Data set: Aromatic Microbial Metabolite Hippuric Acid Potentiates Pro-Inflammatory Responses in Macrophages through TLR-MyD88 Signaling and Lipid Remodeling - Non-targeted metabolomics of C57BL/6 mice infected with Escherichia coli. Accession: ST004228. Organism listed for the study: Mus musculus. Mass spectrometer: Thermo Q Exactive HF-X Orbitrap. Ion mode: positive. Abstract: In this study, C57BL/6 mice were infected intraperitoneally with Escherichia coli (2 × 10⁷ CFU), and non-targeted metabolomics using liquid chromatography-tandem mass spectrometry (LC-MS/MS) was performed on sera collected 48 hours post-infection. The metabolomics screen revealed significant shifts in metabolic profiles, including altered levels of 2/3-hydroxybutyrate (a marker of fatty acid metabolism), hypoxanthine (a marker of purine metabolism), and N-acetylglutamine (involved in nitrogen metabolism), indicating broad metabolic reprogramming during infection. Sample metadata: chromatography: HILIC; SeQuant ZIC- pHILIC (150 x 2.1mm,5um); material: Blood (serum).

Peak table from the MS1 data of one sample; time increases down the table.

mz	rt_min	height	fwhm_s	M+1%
227.201	15.36	1.2e5	74	-
447.118	15.36	1.2e5	38	-
162.113	15.38	5.6e5	6	-
104.107	15.38	4.9e5	6	-
99.056	15.38	1.2e5	50	-
244.118	15.40	1.2e5	78	-
186.113	15.42	1.4e5	101	-
212.090	15.44	6.7e5	20	-
97.992	15.44	2.4e5	158	-
88.040	15.44	1.2e5	24	-
449.882	15.44	1.1e5	24	-
137.133	15.46	1.2e5	17	-
141.051	15.46	1.1e5	43	-
174.161	15.48	1.2e5	81	-
95.997	15.48	1.1e5	36	-
79.021	15.49	1.4e6	50	-
390.892	15.49	1.4e5	24	-
124.041	15.49	1.1e5	43	-
86.097	15.49	1.0e5	15	-
212.090	15.51	7.2e5	28	-
281.995	15.51	1.3e5	16	-
572.851	15.51	1.1e5	44	-
550.870	15.53	4.7e5	163	-
176.967	15.53	4.3e5	44	-
143.040	15.53	1.4e5	69	-
212.077	15.53	1.3e5	21	-
212.114	15.53	1.2e5	32	-
190.144	15.53	1.2e5	67	-
125.038	15.53	1.1e5	9	-
149.020	15.53	1.1e5	19	-
127.076	15.55	5.1e5	46	-
164.067	15.55	2.1e5	151	-
97.101	15.55	1.2e5	164	-
176.958	15.55	1.0e5	32	-
152.129	15.57	4.0e6	47	-
173.081	15.57	1.5e6	70	-
114.094	15.57	1.5e5	12	-
193.994	15.59	1.9e5	53	-
58.065	15.59	1.3e5	52	-
199.133	15.59	1.1e5	24	-
235.967	15.61	5.8e5	207	-
376.894	15.61	3.3e5	102	-
552.858	15.61	2.3e5	86	-
176.978	15.63	2.5e5	60	-
119.040	15.63	1.4e5	46	-
176.953	15.63	1.1e5	17	-
328.012	15.63	1.1e5	20	-
171.113	15.65	4.9e6	74	-
239.139	15.65	4.4e6	17	-
176.953	15.65	1.3e5	37	-
180.066	15.65	1.1e5	37	-
135.044	15.65	1.1e5	10	-
176.968	15.66	3.5e5	11	-
199.016	15.66	1.1e5	52	-
259.967	15.68	3.3e5	224	-
212.120	15.68	2.0e5	37	-
204.160	15.68	1.1e5	18	-
550.882	15.70	9.3e5	254	-
574.828	15.70	3.4e5	21	-
416.874	15.70	2.8e5	9	-
212.072	15.70	2.2e5	20	-
396.888	15.70	2.1e5	23	-
194.004	15.70	2.0e5	25	-
212.122	15.70	1.7e5	24	-
144.081	15.70	1.2e5	60	-
167.143	15.70	1.2e5	92	-
374.918	15.72	2.9e6	215	3
123.041	15.72	6.4e5	176	13
438.856	15.72	2.0e5	8	-
302.976	15.72	1.2e5	23	-
223.064	15.72	1.2e5	77	-
396.900	15.74	2.4e6	8	-
64.016	15.74	1.1e6	5	-
572.864	15.74	8.7e5	8	-
276.931	15.74	2.8e5	29	-
748.829	15.74	2.0e5	6	-
398.876	15.74	1.7e5	12	-
596.810	15.74	1.4e5	7	-
59.061	15.76	2.6e6	6	-
594.846	15.76	5.9e5	7	-
301.942	15.76	1.3e5	5	-
220.936	15.78	5.0e6	7	-
418.882	15.78	1.8e6	7	-
440.864	15.78	1.3e6	6	-
616.828	15.78	5.0e5	6	-
638.810	15.78	4.4e5	6	-
298.913	15.78	1.8e5	8	-
320.895	15.78	1.3e5	6	-
128.071	15.78	1.1e5	64	-
217.108	15.80	4.6e6	11	-
152.128	15.80	3.7e6	12	-
124.097	15.80	3.5e6	29	-
173.081	15.80	1.2e6	50	-
462.846	15.80	1.1e6	7	-
127.076	15.80	4.7e5	16	-
546.828	15.80	4.0e5	6	-
660.792	15.80	3.6e5	6	-
682.774	15.80	2.7e5	6	-
250.051	15.80	1.4e5	7	-
97.101	15.80	1.2e5	16	-
